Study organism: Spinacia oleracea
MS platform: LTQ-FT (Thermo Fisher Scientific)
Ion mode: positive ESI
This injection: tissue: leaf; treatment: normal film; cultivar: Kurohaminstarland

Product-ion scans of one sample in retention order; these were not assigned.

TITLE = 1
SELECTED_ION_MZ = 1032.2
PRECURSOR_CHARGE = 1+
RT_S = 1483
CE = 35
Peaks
524.5 / 144
764.6 / 273
874.3 / 104
943.0 / 1000
987.6 / 126
995.6 / 314

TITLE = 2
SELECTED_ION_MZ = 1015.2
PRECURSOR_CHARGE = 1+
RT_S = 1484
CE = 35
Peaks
684.7 / 333
807.1 / 295
839.2 / 564
853.3 / 1000
861.3 / 371
882.0 / 351
983.1 / 618

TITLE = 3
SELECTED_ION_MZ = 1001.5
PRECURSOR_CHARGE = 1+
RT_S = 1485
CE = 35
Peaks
638.0 / 386
655.4 / 307
663.3 / 1000
677.1 / 215
680.0 / 395
691.1 / 395
825.4 / 161
864.3 / 162
929.5 / 294
968.4 / 573
969.5 / 200
982.7 / 162
987.9 / 188
989.1 / 504

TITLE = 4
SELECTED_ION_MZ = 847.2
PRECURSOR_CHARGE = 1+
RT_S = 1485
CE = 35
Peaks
317.1 / 35
321.1 / 43
332.1 / 161
339.1 / 83
346.0 / 13
347.1 / 1000
359.2 / 17
389.2 / 139
413.4 / 10
437.1 / 11
491.1 / 67
509.0 / 57
667.2 / 31
772.6 / 13
828.9 / 53

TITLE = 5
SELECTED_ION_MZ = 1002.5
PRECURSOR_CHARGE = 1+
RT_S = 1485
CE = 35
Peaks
449.2 / 429
480.4 / 201
646.3 / 408
684.2 / 180
754.2 / 224
790.5 / 189
791.3 / 881
822.1 / 201
958.0 / 1000
962.3 / 360
966.1 / 783
969.5 / 726
984.0 / 579

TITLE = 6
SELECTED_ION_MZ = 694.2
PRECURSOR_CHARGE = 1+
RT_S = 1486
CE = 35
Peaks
297.4 / 150
337.2 / 140
427.8 / 338
445.3 / 553
506.0 / 172
509.2 / 266
518.1 / 232
536.1 / 187
536.9 / 232
545.2 / 175
580.5 / 206
595.5 / 747
643.0 / 161
656.1 / 142
661.1 / 743
662.0 / 534
675.0 / 1000
676.3 / 390

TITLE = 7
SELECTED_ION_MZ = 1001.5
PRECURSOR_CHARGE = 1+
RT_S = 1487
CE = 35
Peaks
338.6 / 811
377.3 / 455
397.4 / 169
400.0 / 531
430.9 / 740
552.4 / 356
656.4 / 373
754.0 / 391
813.3 / 192
839.1 / 190
929.0 / 837
936.4 / 392
958.2 / 1000
962.4 / 763
965.2 / 232
966.5 / 230
969.2 / 637
983.2 / 331

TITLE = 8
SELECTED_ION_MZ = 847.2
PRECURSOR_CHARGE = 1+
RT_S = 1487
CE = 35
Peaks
285.8 / 13
317.1 / 26
321.2 / 69
331.1 / 24
332.1 / 174
339.0 / 125
345.2 / 25
347.1 / 1000
389.1 / 153
413.2 / 15
437.1 / 18
491.1 / 73
500.9 / 13
508.9 / 135
667.1 / 26
716.0 / 16
811.0 / 33
828.7 / 58

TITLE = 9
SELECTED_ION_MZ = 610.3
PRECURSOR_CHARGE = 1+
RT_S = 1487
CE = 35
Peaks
174.2 / 26
195.1 / 190
224.2 / 30
236.1 / 94
365.2 / 148
366.2 / 53
368.2 / 119
397.2 / 990
398.2 / 223
434.3 / 33
436.1 / 112
437.2 / 25
448.2 / 1000
449.2 / 245
577.2 / 248
578.2 / 87
591.4 / 34
592.3 / 30

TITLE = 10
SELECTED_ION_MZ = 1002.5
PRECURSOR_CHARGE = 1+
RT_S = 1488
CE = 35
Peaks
319.3 / 210
358.2 / 303
387.1 / 417
397.0 / 134
443.3 / 323
497.3 / 107
531.7 / 107
772.0 / 230
787.1 / 88
790.1 / 205
828.2 / 409
840.5 / 126
870.1 / 183
873.2 / 321
880.7 / 465
942.2 / 1000
950.0 / 323
980.7 / 953

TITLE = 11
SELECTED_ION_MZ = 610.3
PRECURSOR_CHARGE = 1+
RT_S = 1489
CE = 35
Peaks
174.1 / 30
195.1 / 177
224.2 / 28
236.2 / 70
365.2 / 119
366.4 / 52
368.2 / 129
397.2 / 982
398.2 / 272
434.2 / 35
436.2 / 101
437.1 / 35
448.1 / 1000
449.1 / 259
577.2 / 222
578.3 / 82
591.2 / 29
592.3 / 35

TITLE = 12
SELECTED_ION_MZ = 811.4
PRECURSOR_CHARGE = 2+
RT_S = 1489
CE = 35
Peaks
666.1 / 229
680.0 / 661
680.9 / 127
722.2 / 64
723.0 / 150
727.6 / 68
736.6 / 1000
737.4 / 257
788.3 / 197
792.7 / 35
793.7 / 111
1065.4 / 77
1066.4 / 44
1164.4 / 164
1165.4 / 156
1166.3 / 57
1221.4 / 80
1222.5 / 93

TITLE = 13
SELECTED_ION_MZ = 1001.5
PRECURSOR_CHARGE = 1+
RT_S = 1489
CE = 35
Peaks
464.5 / 307
606.7 / 551
626.7 / 141
655.5 / 525
662.1 / 133
677.2 / 170
709.0 / 260
734.3 / 235
825.4 / 465
832.4 / 559
839.1 / 235
867.5 / 122
938.5 / 309
969.4 / 1000

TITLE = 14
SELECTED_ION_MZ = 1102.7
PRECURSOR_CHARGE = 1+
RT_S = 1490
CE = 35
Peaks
339.2 / 74
485.3 / 189
486.2 / 215
487.2 / 50
514.2 / 60
607.2 / 95
608.3 / 78
647.2 / 209
648.3 / 297
665.3 / 729
666.3 / 1000
892.3 / 78
893.4 / 49
971.3 / 93
989.3 / 66
1043.6 / 66
1044.3 / 227
1084.6 / 365

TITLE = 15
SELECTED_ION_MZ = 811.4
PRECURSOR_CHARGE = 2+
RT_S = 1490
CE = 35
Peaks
666.1 / 330
667.0 / 96
680.1 / 1000
681.0 / 170
722.3 / 121
723.0 / 196
727.9 / 113
736.4 / 766
737.0 / 955
788.0 / 229
788.9 / 70
793.0 / 101
1065.3 / 122
1066.3 / 101
1164.4 / 232
1165.5 / 192
1221.5 / 140
1222.4 / 110

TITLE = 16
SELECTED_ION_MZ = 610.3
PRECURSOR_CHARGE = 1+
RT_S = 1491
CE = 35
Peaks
174.2 / 30
195.1 / 185
224.3 / 26
236.2 / 105
365.2 / 131
366.2 / 54
368.2 / 122
369.2 / 27
397.2 / 957
398.3 / 235
434.2 / 29
436.0 / 118
437.1 / 24
448.2 / 1000
449.2 / 219
577.2 / 226
578.2 / 99
592.2 / 31

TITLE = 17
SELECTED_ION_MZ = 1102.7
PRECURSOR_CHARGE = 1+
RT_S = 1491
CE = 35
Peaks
339.2 / 63
485.3 / 157
486.3 / 172
487.2 / 70
504.2 / 51
536.3 / 56
607.2 / 76
647.3 / 174
648.3 / 252
665.2 / 618
666.2 / 1000
892.4 / 125
893.4 / 55
971.4 / 58
989.3 / 82
1043.8 / 109
1044.5 / 130
1084.3 / 347

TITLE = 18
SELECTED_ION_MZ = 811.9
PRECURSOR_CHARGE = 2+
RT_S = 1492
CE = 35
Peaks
666.2 / 238
666.9 / 190
680.1 / 693
680.9 / 531
722.7 / 193
723.5 / 149
728.1 / 92
736.7 / 1000
737.4 / 855
788.5 / 222
794.0 / 119
1066.4 / 122
1067.4 / 68
1164.5 / 120
1165.4 / 245
1166.4 / 153
1222.5 / 117
1223.5 / 102

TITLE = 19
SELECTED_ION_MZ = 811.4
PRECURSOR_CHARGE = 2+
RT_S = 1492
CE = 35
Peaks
665.8 / 105
666.5 / 108
680.0 / 594
680.9 / 132
722.6 / 177
727.6 / 53
736.6 / 1000
737.4 / 187
788.1 / 151
788.9 / 40
792.9 / 49
1065.3 / 67
1066.4 / 50
1164.4 / 150
1165.4 / 128
1166.6 / 59
1221.4 / 98
1222.5 / 79

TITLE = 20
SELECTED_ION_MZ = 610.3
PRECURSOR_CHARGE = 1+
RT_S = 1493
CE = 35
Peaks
174.2 / 27
195.2 / 180
224.2 / 42
236.2 / 86
336.3 / 30
365.3 / 151
366.2 / 44
368.2 / 106
397.2 / 1000
398.2 / 234
436.2 / 118
437.2 / 27
448.2 / 998
449.2 / 257
577.3 / 226
578.3 / 96
591.2 / 31
592.3 / 29

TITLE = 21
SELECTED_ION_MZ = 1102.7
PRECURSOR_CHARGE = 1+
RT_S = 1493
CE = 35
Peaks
339.1 / 72
485.3 / 190
486.2 / 275
487.3 / 77
504.1 / 70
515.3 / 63
607.3 / 96
608.3 / 106
647.2 / 214
648.2 / 292
665.3 / 833
666.2 / 1000
874.6 / 77
892.5 / 118
893.4 / 145
989.3 / 56
1044.4 / 262
1084.6 / 448

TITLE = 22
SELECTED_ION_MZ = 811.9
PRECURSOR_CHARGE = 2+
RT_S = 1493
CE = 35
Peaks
666.2 / 258
666.9 / 100
680.2 / 750
681.0 / 417
723.0 / 276
728.6 / 66
736.7 / 1000
737.5 / 631
788.5 / 233
793.6 / 120
1065.4 / 71
1066.4 / 115
1164.7 / 136
1165.6 / 272
1166.5 / 146
1221.7 / 66
1222.5 / 131
1223.4 / 74

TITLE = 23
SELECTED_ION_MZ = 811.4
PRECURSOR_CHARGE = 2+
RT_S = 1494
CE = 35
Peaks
666.1 / 364
679.8 / 691
680.4 / 452
681.0 / 148
722.6 / 275
723.4 / 79
728.2 / 117
736.2 / 875
737.0 / 1000
788.1 / 287
793.1 / 128
1065.4 / 169
1066.6 / 88
1164.4 / 307
1165.5 / 212
1166.5 / 78
1221.5 / 165
1222.5 / 146

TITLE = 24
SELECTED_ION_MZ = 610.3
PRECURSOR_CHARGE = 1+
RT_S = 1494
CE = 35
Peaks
174.2 / 38
195.1 / 177
236.1 / 95
365.2 / 139
366.3 / 46
368.1 / 126
369.2 / 25
397.2 / 967
398.2 / 242
434.2 / 33
436.2 / 116
437.2 / 30
448.2 / 1000
449.2 / 225
577.2 / 239
578.2 / 85
591.2 / 27
592.2 / 33

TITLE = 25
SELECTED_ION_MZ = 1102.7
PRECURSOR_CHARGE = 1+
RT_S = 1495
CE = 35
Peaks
339.1 / 78
340.3 / 59
485.2 / 150
486.3 / 199
607.6 / 92
608.3 / 83
633.3 / 61
647.2 / 269
648.3 / 296
665.2 / 677
666.3 / 1000
874.5 / 58
892.5 / 88
893.3 / 73
989.3 / 88
1044.3 / 278
1083.9 / 65
1084.5 / 335

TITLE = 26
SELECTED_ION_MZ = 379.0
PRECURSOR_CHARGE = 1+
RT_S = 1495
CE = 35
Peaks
310.0 / 654
311.0 / 1000

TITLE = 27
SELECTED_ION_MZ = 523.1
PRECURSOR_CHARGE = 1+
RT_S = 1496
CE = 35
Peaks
347.1 / 1000

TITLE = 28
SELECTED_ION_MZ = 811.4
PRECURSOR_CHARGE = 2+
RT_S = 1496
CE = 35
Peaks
666.1 / 188
667.0 / 47
679.7 / 275
680.4 / 463
722.6 / 177
723.6 / 49
728.0 / 63
736.6 / 1000
737.5 / 159
788.1 / 144
793.5 / 87
1065.4 / 90
1066.4 / 65
1164.5 / 158
1165.5 / 156
1166.4 / 47
1221.5 / 91
1222.5 / 103

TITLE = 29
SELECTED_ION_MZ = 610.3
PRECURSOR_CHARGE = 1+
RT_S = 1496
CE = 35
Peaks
174.1 / 31
195.1 / 194
224.2 / 38
236.1 / 92
348.3 / 26
365.2 / 130
366.2 / 49
368.2 / 109
397.2 / 959
398.2 / 226
434.3 / 30
436.1 / 119
448.1 / 1000
449.2 / 210
577.2 / 229
578.2 / 84
591.2 / 27
592.2 / 26

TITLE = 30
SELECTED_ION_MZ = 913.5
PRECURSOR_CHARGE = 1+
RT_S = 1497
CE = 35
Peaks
331.3 / 189
425.2 / 153
469.5 / 228
525.5 / 233
633.5 / 178
681.3 / 222
691.9 / 925
692.6 / 154
717.4 / 236
780.5 / 155
793.4 / 996
804.4 / 168
812.5 / 309
823.4 / 210
841.1 / 1000
869.2 / 211
893.1 / 513
894.9 / 229
